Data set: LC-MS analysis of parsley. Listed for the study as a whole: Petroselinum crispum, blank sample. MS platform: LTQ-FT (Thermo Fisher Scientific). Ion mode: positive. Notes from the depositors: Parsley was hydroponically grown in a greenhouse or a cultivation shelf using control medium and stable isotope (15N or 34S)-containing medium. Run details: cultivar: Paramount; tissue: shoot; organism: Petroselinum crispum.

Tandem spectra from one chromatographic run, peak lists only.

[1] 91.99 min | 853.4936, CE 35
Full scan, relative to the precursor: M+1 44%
397.4746/262
428.3343/253
542.1363/215
582.0986/516
612.1923/287
626.0112/216
656.2819/237
670.2327/406
693.3990/165
748.3196/228
780.3706/186
796.1475/253
797.7607/266
812.3463/461
819.2964/161
836.3301/999
836.9781/439
837.5904/155

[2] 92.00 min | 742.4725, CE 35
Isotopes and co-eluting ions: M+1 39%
285.0679/318
332.2007/252
396.2855/307
445.0540/279
453.1201/322
545.4505/916
555.6221/267
557.5598/299
599.4984/402
641.6367/696
649.4080/346
654.4349/377
656.2444/280
679.4930/430
690.5385/363
693.2219/337
724.1728/999
725.3469/647

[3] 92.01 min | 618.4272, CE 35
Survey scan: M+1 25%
249.1443/310
255.0276/263
257.2422/217
271.0900/190
273.2783/259
309.2423/182
312.6606/279
322.2844/261
351.1414/207
419.2768/228
427.1085/267
428.2698/698
445.0013/356
490.3971/345
558.3093/193
582.3331/999
600.2165/929
601.2818/227

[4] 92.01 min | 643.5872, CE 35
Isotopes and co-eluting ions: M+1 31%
247.1471/234
301.3204/256
305.3001/216
309.2916/307
323.0816/210
385.2150/286
413.1783/211
453.5020/221
464.3606/203
508.1867/203
511.1776/999
541.4897/297
555.2315/410
584.0676/326
585.5122/346
611.8184/526
615.2073/214
625.2755/940

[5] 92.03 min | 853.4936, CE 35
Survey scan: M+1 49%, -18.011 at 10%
274.0029/184
408.4189/247
414.3668/173
416.0800/184
471.4308/181
493.2247/204
523.2710/195
593.5798/356
604.6926/173
609.7147/270
638.7002/249
656.4955/432
674.5498/291
733.8397/376
736.1245/205
770.8375/237
836.1639/999
836.9067/358

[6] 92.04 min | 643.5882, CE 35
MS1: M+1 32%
281.1432/287
311.3088/219
351.0552/230
369.0336/280
395.2576/231
451.7413/201
455.3141/331
456.4948/234
493.2299/210
569.2046/455
574.0914/214
581.5209/265
583.1788/488
584.3351/351
597.2681/218
598.2700/195
611.2598/254
625.4539/999

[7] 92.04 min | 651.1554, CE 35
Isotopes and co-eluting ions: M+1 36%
270.9973/990
272.0566/999
312.9287/27
421.4445/26
434.0095/87
475.4932/63
476.1501/25
519.0383/192
520.0314/899
566.0602/119
577.6822/47
591.3391/30
595.5947/27
615.5033/22
633.4506/54
634.3831/73

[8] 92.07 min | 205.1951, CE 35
80.9153/92
93.0155/29
95.0308/290
97.0256/31
106.9706/106
108.9956/447
111.0970/30
120.9204/415
123.1128/222
134.9420/566
145.1329/21
149.0390/999
163.1636/237
177.0015/51
187.0934/70

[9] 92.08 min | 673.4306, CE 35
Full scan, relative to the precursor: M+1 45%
251.1296/80
269.1620/134
303.0950/84
328.9043/93
335.2546/95
365.2775/131
388.2063/137
395.1321/92
462.3230/154
492.5579/87
526.3720/92
588.4798/140
596.4095/75
611.2699/74
628.2308/115
638.4329/353
655.5751/148
656.5173/999

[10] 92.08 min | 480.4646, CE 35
170.9279/113
199.0475/109
239.2010/74
248.0237/88
249.2700/88
262.2471/63
270.0696/67
319.2766/128
338.0465/69
346.2291/91
348.1717/75
375.2538/98
377.1811/87
392.9714/92
420.3067/304
426.4422/74
445.0622/63
462.3092/999

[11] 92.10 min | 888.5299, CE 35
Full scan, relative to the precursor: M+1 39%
286.2351/271
462.4324/313
483.3123/251
485.9908/171
529.7852/602
530.7646/770
531.4684/990
554.0483/166
583.2821/171
637.3808/478
674.4391/396
675.3824/999
715.3998/199
726.1884/241
747.3472/207
759.5023/280
809.1634/191
831.6790/231

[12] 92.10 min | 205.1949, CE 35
80.9666/98
83.0161/22
92.9010/27
94.9366/364
97.0202/29
106.9879/103
109.0396/503
111.0711/34
120.9658/360
122.9885/206
135.0802/608
149.0281/999
163.0627/262
177.0663/78
187.1319/41

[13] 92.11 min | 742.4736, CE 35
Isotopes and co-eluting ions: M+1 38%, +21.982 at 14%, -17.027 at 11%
221.1925/256
331.3998/236
393.3630/221
395.4000/306
423.4172/418
475.1751/281
492.3563/220
525.6870/369
528.4810/341
545.4675/393
559.3361/447
575.0164/337
631.4011/410
669.6720/630
690.1292/301
708.5125/296
725.4061/999
726.0612/226

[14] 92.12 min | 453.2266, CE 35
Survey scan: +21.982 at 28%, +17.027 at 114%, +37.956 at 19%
135.1015/673
140.9867/233
218.9057/207
235.0847/268
265.1088/283
268.9702/174
295.3346/239
337.3152/265
351.1692/170
365.3354/173
369.0551/221
377.0240/178
393.2372/638
395.3649/401
403.2588/220
421.2408/163
435.2048/999
436.2296/180

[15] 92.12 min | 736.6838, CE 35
271.1912/224
295.0474/336
316.2689/246
341.9786/253
406.8893/260
562.5125/223
590.2905/373
617.9509/314
638.3271/345
646.5085/396
649.3199/227
651.2773/260
676.6410/218
690.1223/390
700.3919/299
705.3148/388
717.4456/244
718.5681/999

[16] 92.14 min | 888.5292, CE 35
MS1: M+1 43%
269.1198/242
491.0507/264
507.1037/203
529.6634/202
530.9445/612
531.5789/999
595.0954/369
621.8793/274
643.6849/305
660.5633/203
674.9289/467
676.3552/250
696.7772/240
768.3138/245
800.6984/225
816.2900/319
831.8784/211
866.9278/527

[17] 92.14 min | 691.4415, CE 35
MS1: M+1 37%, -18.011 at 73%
267.1027/187
336.9988/96
353.1356/146
401.3173/99
529.4091/486
557.1317/105
581.3766/99
599.2997/370
617.3716/109
629.4904/112
631.3447/420
633.3421/138
637.4045/138
655.0432/210
655.6856/333
672.7563/192
673.4604/999
674.5701/146

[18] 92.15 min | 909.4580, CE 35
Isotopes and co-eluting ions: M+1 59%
415.3936/45
505.3779/46
525.4050/83
580.3341/50
583.3659/58
597.6832/108
613.5115/49
625.6904/79
631.2184/999
679.3672/45
697.3712/841
703.9131/54
709.3934/171
747.6187/87
853.3322/54
868.9141/72
890.8900/63
891.6000/82

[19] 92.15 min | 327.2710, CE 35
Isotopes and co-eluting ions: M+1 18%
157.0958/26
183.1478/32
189.1456/36
199.0841/29
201.0810/30
203.0960/32
239.1249/62
249.2144/69
250.9945/154
252.8469/258
255.0983/78
269.2413/85
271.1599/58
283.3079/240
297.2263/42
298.3626/35
301.2671/72
311.1760/999

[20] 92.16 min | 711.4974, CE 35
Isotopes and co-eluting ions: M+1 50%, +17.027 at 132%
286.9464/25
432.6578/26
451.2200/21
460.6951/21
467.1967/31
521.5728/29
529.3813/25
569.5501/38
579.5095/27
599.4427/999
619.4253/39
637.3950/28
651.4338/75
653.4850/22
693.2703/42

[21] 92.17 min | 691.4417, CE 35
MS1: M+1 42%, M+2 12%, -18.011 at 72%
337.3567/77
341.0112/88
353.3473/80
387.1184/125
410.9736/88
487.3963/82
501.3597/101
519.5661/139
529.3833/288
547.4488/210
587.2138/74
599.3178/264
613.3513/85
617.2395/89
631.1850/513
637.4940/223
655.4907/303
673.3770/999

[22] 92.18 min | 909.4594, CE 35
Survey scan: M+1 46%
488.2557/28
520.9637/32
577.6219/140
615.3522/75
631.3182/999
635.3519/60
649.4245/143
689.4705/29
697.4274/599
709.4750/49
721.8593/52
747.3065/107
761.6684/50
775.3625/62
809.6293/34
837.3740/30
890.2668/28
892.6833/64

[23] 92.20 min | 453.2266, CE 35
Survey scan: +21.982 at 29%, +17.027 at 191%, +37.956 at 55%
135.1479/68
195.1418/162
279.1711/146
287.0389/130
295.0473/69
321.2013/152
365.3429/75
373.2807/95
379.1888/410
393.1833/215
394.2840/103
395.2232/214
407.1717/149
409.4528/66
420.3647/75
421.4199/98
435.1153/999
436.3596/73

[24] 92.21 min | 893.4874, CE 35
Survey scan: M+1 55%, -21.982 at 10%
405.1789/35
453.3190/108
519.4177/33
615.3212/999
616.4454/52
681.4400/966
682.4708/61
731.4727/146

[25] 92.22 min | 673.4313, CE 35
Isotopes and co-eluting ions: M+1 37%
267.3156/100
269.2791/164
293.0136/133
339.3138/122
351.2498/78
369.2438/217
387.3116/114
388.9073/91
395.4055/75
461.3516/316
529.4780/83
587.1967/184
599.1757/97
613.5250/96
619.4730/207
629.1501/130
637.4704/321
655.4079/999

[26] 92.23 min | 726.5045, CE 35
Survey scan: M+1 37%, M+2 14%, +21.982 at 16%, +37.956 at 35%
261.1781/154
381.3790/132
406.3325/136
459.4960/107
495.9680/119
513.5692/110
531.0859/420
531.7767/131
546.2866/119
556.0657/184
596.5449/228
599.6212/999
668.5417/229
674.0903/124
675.4050/135
693.4025/130
710.4265/625
711.1940/777

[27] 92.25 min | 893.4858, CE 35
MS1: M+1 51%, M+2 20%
405.2802/24
453.2870/85
519.4030/50
615.2935/999
616.4219/62
681.4050/794
682.3723/46
731.5046/127

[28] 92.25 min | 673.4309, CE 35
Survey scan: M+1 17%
263.1853/117
267.2215/131
293.1123/133
327.3168/117
331.2873/111
333.3703/130
351.3015/147
369.3243/325
387.3419/211
395.1732/132
461.3558/393
583.6591/115
587.3796/151
619.2707/260
627.2812/134
629.3703/187
637.3465/716
655.3696/999

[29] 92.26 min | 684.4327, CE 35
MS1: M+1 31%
255.2940/148
338.2958/97
352.1837/114
429.2926/100
431.4358/83
486.9029/240
487.5896/999
505.3732/358
532.3157/87
547.1260/107
569.9562/83
615.0980/136
624.4410/144
649.0995/290
649.7330/198
665.7869/209
666.6505/309
667.5684/98

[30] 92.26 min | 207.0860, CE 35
88.9337/229
100.9494/42
109.0870/52
111.0458/54
123.0519/71
128.9200/217
133.0356/526
135.0278/36
136.1277/36
144.9390/376
146.9079/209
149.0762/99
151.0426/999
165.1042/79
166.0162/51
176.0082/141
178.9845/75
189.0752/869

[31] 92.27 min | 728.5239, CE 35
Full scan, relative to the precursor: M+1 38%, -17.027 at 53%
221.0552/275
391.4474/181
408.1397/192
462.4178/291
469.2944/331
513.3995/287
524.1993/361
531.2161/582
540.3554/234
549.4134/373
592.2091/188
599.0273/779
599.7657/617
610.0173/265
631.5090/278
693.3123/315
710.7377/999
711.6277/745

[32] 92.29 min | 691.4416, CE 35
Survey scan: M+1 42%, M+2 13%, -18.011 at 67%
365.4516/176
432.0374/218
442.3479/161
462.3777/184
463.3873/175
523.4401/222
530.4935/428
535.3568/204
576.0907/202
600.2301/165
617.1613/168
620.4805/191
632.3734/714
638.7516/196
644.2211/198
655.8203/227
656.5980/222
674.0850/999

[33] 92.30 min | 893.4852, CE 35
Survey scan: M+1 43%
347.3210/21
405.3611/37
453.2636/76
454.3900/45
519.2728/43
520.4628/23
615.3382/714
616.3614/999
681.5599/512
682.4448/839
683.3832/65
731.4486/42
732.5334/245

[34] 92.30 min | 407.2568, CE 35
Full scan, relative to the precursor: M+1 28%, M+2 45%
181.0406/124
195.0410/145
209.0367/290
211.0493/187
221.2489/155
223.1817/158
239.1720/245
245.0351/138
298.1725/164
301.1618/136
305.3198/165
319.1354/214
331.2806/137
347.1627/339
349.2477/302
379.2254/206
389.3157/999
398.2833/137

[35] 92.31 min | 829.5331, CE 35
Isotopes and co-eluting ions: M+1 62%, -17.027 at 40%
319.1801/82
325.1356/101
441.1724/135
491.0340/103
541.4940/82
549.6088/160
575.6352/93
597.3008/92
631.5986/93
649.4822/165
657.6766/143
665.3676/162
667.2182/999
717.3721/106
741.9360/187
755.7567/179
797.4085/741
811.4366/232

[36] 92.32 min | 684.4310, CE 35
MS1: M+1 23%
278.8514/205
307.3042/275
329.1472/166
355.3016/145
397.2897/131
487.3233/410
488.4199/999
527.1044/129
555.4284/175
606.7586/281
611.3946/156
625.6094/257
636.3428/170
649.5287/149
650.3688/158
666.4672/398
667.2614/675
667.9410/182

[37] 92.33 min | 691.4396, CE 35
272.0251/216
295.1740/217
404.4250/317
411.2547/248
462.4329/170
519.3919/165
529.4860/253
530.5395/547
531.4579/186
548.4697/177
570.6910/213
585.7167/168
600.4014/598
630.6702/209
632.4271/572
656.4521/759
673.8199/715
674.5762/999

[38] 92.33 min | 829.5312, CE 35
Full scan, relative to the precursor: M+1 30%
263.2274/122
364.9319/121
456.9000/118
469.3657/91
549.4501/306
557.5546/101
599.4582/71
605.2652/76
626.9731/79
655.3532/108
667.1573/999
684.7249/71
710.7495/105
727.6724/69
737.3412/94
793.1489/85
797.4446/575
811.4637/86

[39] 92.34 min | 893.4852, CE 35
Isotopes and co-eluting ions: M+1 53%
453.4592/72
454.4636/23
519.1295/27
615.3336/700
616.3638/999
617.3643/42
681.3431/200
682.4202/751
683.4650/52
731.6722/47
732.4724/197

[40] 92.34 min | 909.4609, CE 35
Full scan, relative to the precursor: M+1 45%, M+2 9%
325.3216/318
383.1711/126
500.3517/275
631.4184/708
632.2214/999
697.6524/85
698.4243/575
734.6254/70
747.9933/58
758.9155/118
776.7925/182
822.3793/118
833.1177/70
835.6398/351

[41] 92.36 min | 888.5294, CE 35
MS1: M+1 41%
413.2231/64
475.4742/28
511.1774/64
529.4803/999
545.3995/22
568.2213/21
577.4808/29
585.4307/22
637.5411/48
673.4033/794
691.2567/149
724.6263/23
725.9900/34
740.7263/31
835.2895/28
842.4139/21
851.9568/93
853.7358/20

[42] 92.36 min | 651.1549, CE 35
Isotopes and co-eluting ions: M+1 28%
271.1310/999
313.0862/21
403.0533/21
433.0375/55
474.9779/30
519.0421/622
565.1237/56
632.7178/21

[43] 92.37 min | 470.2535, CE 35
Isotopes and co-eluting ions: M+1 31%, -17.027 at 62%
216.0431/341
218.9257/278
238.1041/166
239.1134/523
282.3503/236
283.0371/221
313.0542/258
323.2383/250
326.2630/194
338.0400/272
396.2372/250
414.4992/207
420.9838/367
423.3412/218
425.4489/999
426.2859/525
452.4514/991
453.4087/585

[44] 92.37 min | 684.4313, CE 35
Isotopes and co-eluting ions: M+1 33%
251.1269/115
441.3121/102
488.2558/999
506.4080/146
526.5507/113
527.8922/153
555.2689/206
571.3790/92
593.3077/87
597.3160/126
603.8936/152
605.7623/94
639.0535/118
640.4357/145
648.8546/97
649.8191/342
666.4515/103
667.3590/323

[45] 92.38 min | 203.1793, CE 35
81.0353/80
92.9892/32
94.9772/326
105.0407/180
107.0533/197
108.9534/199
118.9983/208
120.9835/162
123.0406/45
132.9633/306
135.0923/26
147.0166/999
159.0729/64
161.0347/386
175.1288/409
185.0547/34

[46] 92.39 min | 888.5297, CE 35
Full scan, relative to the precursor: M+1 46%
419.3996/28
455.5086/32
501.2797/27
511.4646/87
529.3820/999
572.2538/22
599.4834/23
613.2998/24
654.7529/29
655.6338/65
673.4698/449
687.4479/29
691.4149/89
711.8920/22
756.2072/21
835.4593/42
870.0400/32
871.1579/26

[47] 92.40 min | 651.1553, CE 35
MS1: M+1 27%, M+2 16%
271.0499/999
403.0958/35
433.1213/61
475.0693/34
519.1526/597
564.9317/54
633.2444/20

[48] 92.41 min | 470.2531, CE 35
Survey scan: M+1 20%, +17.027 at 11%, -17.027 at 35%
215.1366/260
219.1822/249
256.0190/432
329.1808/236
339.9454/249
356.0976/271
357.3220/238
365.4366/605
368.2968/393
379.2925/325
382.1514/999
384.2454/318
403.3011/336
420.6933/247
421.3467/417
426.4953/405
452.0993/974
453.0053/471

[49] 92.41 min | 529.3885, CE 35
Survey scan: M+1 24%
159.1733/110
195.1131/157
225.0825/94
266.8665/53
299.2368/93
323.2289/63
339.0999/64
349.2313/55
389.4766/68
419.3221/312
437.4635/682
455.2779/397
473.3457/234
475.5257/80
485.5058/56
493.1966/70
501.3542/59
511.3957/999

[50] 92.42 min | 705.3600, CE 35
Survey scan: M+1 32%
351.2462/191
355.1635/241
367.3137/158
369.0069/166
419.4859/336
439.3564/162
440.9300/213
485.1890/175
491.3056/185
507.2526/370
570.4457/257
575.5879/221
589.6843/209
599.4446/156
645.5899/256
647.3987/342
687.1014/509
687.7405/999

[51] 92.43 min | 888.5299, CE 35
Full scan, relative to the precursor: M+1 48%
433.2041/72
529.4858/384
530.3243/999
551.7240/91
566.3858/163
617.0363/88
638.4372/143
656.4870/97
673.8140/480
674.5408/308
692.4793/136
775.2526/78
795.0399/71
815.8448/72
852.3080/93
854.6644/142
857.2614/122
871.6365/115

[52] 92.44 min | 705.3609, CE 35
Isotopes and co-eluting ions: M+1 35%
344.3974/206
355.2144/466
452.7543/325
491.1923/361
507.3217/912
537.7386/543
561.4631/194
575.2156/527
602.6120/370
603.4203/240
631.4651/458
643.7313/476
645.2372/999
647.2802/224
669.6503/193
686.3445/468
687.2950/674
687.9826/316

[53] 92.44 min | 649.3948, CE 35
197.1508/201
271.2057/142
309.1554/170
393.1813/154
415.2584/142
427.1524/148
477.1927/171
487.3244/647
505.4375/340
519.2257/166
533.2331/211
537.3356/182
589.2978/485
593.4021/318
602.8834/311
613.3290/205
630.9976/549
631.6652/999

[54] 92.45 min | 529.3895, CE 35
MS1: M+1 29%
195.2180/66
255.1996/64
285.2831/71
337.2376/79
355.3510/72
395.3658/74
397.2964/87
419.3829/202
431.2308/68
433.5303/79
437.3973/722
455.4054/332
473.3846/251
475.4493/149
493.3918/168
501.2873/82
511.4388/999
512.4659/138

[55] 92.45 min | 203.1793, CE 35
81.0045/63
92.9993/32
94.9934/323
104.9637/161
107.0212/166
108.9674/212
119.0154/217
121.0188/162
123.0659/53
133.0915/345
135.0550/20
147.0699/999
159.0683/41
160.9866/361
175.0444/397
185.0879/24

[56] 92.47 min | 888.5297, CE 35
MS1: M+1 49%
400.3961/252
405.1213/137
438.4954/171
461.4061/212
511.5476/140
529.4824/326
530.4504/656
547.2006/128
589.1784/132
638.3699/441
656.4436/172
673.4211/219
674.3802/999
695.3965/156
784.9874/165
839.6503/142
853.6831/219
871.4556/346

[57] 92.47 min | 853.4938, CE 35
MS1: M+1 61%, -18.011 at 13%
427.2703/372
461.4170/459
463.1639/408
465.2319/573
507.3275/373
565.2530/999
585.4686/398
627.3869/385
644.9828/354
663.2843/586
673.2672/419
691.6205/930
711.4800/637
751.2330/340
793.0892/721
807.3082/454
809.6280/439
817.8638/338

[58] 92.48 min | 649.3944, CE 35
271.0179/267
331.2728/206
343.1655/182
445.3419/320
459.2863/342
475.3781/303
487.4601/437
489.4294/200
503.2792/255
505.3338/430
507.5834/340
575.0505/255
583.3339/173
592.7124/311
602.6317/196
603.6927/287
613.3627/669
631.3587/999

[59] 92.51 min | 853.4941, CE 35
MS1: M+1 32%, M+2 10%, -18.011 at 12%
270.9736/399
289.0726/283
377.3857/360
409.2872/598
444.9941/296
452.4659/471
499.0743/283
565.4789/374
591.6547/893
593.4623/386
607.3715/486
621.3575/317
651.5412/295
711.3360/399
723.6246/628
799.7053/316
817.4395/501
835.4918/999

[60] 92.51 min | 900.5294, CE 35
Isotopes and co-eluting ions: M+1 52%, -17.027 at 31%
361.2827/252
395.2418/643
431.1696/650
433.1458/370
434.7507/433
497.4702/691
542.4818/226
556.5294/432
595.2431/583
619.8141/920
659.2566/971
684.4694/356
765.6166/999
792.1315/258
808.2945/333
858.5171/242
864.2109/357
881.6309/467

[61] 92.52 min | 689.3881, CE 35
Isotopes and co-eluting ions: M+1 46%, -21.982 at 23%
439.2014/203
491.3153/999
492.3271/24

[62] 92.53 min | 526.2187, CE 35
237.3006/198
329.3630/217
351.3223/216
380.6531/404
413.3068/260
452.1528/176
465.2104/246
468.4984/286
476.3617/300
477.2200/390
480.4519/264
495.0485/185
503.1475/276
507.1076/999
507.8932/449
508.9099/962
509.5207/577
517.4520/194

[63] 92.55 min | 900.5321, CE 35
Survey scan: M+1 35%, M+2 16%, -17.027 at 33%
368.0481/516
434.9160/440
454.2487/243
500.0948/346
502.1082/278
533.0649/526
537.3131/250
623.9343/433
650.1267/446
712.6316/448
726.5378/395
797.3066/278
839.4768/326
840.5914/313
847.4028/999
854.6013/266
857.1667/358
882.4434/752

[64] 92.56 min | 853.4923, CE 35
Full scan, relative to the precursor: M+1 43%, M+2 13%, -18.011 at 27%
383.4084/609
465.0361/660
468.2399/292
538.5641/511
573.4971/351
589.9986/895
610.3845/821
648.7993/724
670.2162/337
691.8455/857
739.9410/503
780.3934/999
781.6126/318
800.5956/567
819.3145/865
829.8209/413
836.1151/253
837.5657/667

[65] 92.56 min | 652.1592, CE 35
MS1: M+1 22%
233.1733/28
271.0526/999
272.2039/974
403.2412/61
404.3113/42
433.3526/55
434.1956/121
475.1174/37
476.2703/31
519.2439/273
520.2109/872
564.5851/25
565.6286/72
566.2488/65
591.4058/26
615.6276/71
633.3942/145
634.5468/69

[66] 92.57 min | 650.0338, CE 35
253.1276/113
377.4225/158
380.4570/236
441.0315/134
445.2305/215
487.5551/104
535.2913/171
549.5422/102
561.4347/141
575.3856/210
586.0759/107
590.1979/124
603.4523/226
613.5635/181
614.3469/157
631.4031/999
632.2957/198
632.9275/101

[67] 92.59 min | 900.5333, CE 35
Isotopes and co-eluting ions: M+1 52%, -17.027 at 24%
455.2495/435
465.4273/479
487.5681/569
501.5605/500
581.3604/500
601.1000/741
621.5201/456
647.3793/666
655.6534/829
685.1470/655
685.9869/549
735.1091/605
795.6408/470
841.2258/859
841.9278/520
865.3174/656
867.4896/576
883.5405/999

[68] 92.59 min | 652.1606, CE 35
271.0674/857
272.0342/999
337.2756/29
403.1514/47
404.2030/36
407.4299/36
433.8934/45
465.4630/24
475.0739/35
476.1705/51
519.0804/185
520.1876/883
566.3226/69
590.8425/26
591.7289/28
593.5771/22
633.2971/90
634.6647/43

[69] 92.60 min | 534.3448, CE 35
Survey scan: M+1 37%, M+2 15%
193.9993/172
234.7981/133
283.3278/140
302.2645/135
361.3430/371
405.4528/129
409.2829/183
451.0682/205
456.2299/142
457.3231/212
473.1534/129
474.4807/200
476.3358/422
487.7413/144
488.4287/221
490.2362/213
516.4696/946
517.4047/999

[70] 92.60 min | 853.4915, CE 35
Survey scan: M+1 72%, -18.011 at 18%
277.2287/335
291.1496/360
398.9149/288
530.4100/360
540.7236/385
547.2130/608
552.1138/619
606.4305/890
618.3915/385
639.5820/313
657.3494/503
682.6027/385
686.4046/433
692.6436/461
793.3796/999
822.7513/482
836.6437/924
837.3472/556

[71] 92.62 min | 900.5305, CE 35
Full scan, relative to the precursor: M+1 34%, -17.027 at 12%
307.2581/314
427.1870/231
437.2719/264
485.4059/314
503.6951/630
519.5436/822
534.6060/281
551.0977/325
558.7592/559
620.9736/424
627.5822/297
637.6223/390
659.1627/326
677.6320/314
810.2512/999
841.5384/258
868.9964/784
883.5972/606

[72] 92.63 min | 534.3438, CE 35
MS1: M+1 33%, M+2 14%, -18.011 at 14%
169.0385/271
254.7269/204
282.3408/331
351.3452/324
401.4620/285
409.1473/175
418.2313/213
422.9021/239
450.1636/211
457.7200/166
473.1340/239
476.5833/429
488.2418/292
498.4542/184
499.2950/260
515.4603/287
516.3510/380
517.2176/999

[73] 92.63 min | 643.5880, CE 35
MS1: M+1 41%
261.1745/267
271.0234/296
383.3732/349
397.3538/510
405.3323/470
421.4741/279
443.3259/366
471.2207/274
475.1228/336
511.2107/366
553.4472/330
555.1548/591
569.3579/445
576.4678/390
583.1362/416
597.0225/400
611.2664/362
625.3074/999

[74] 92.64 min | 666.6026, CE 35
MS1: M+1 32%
221.0195/71
311.2047/75
346.3074/117
363.2053/75
373.2601/137
394.1975/83
451.1396/58
471.2642/88
497.3831/82
499.2488/100
554.0863/131
574.3267/59
605.4891/64
607.4901/87
610.3983/66
612.8479/109
623.5436/90
648.4037/999
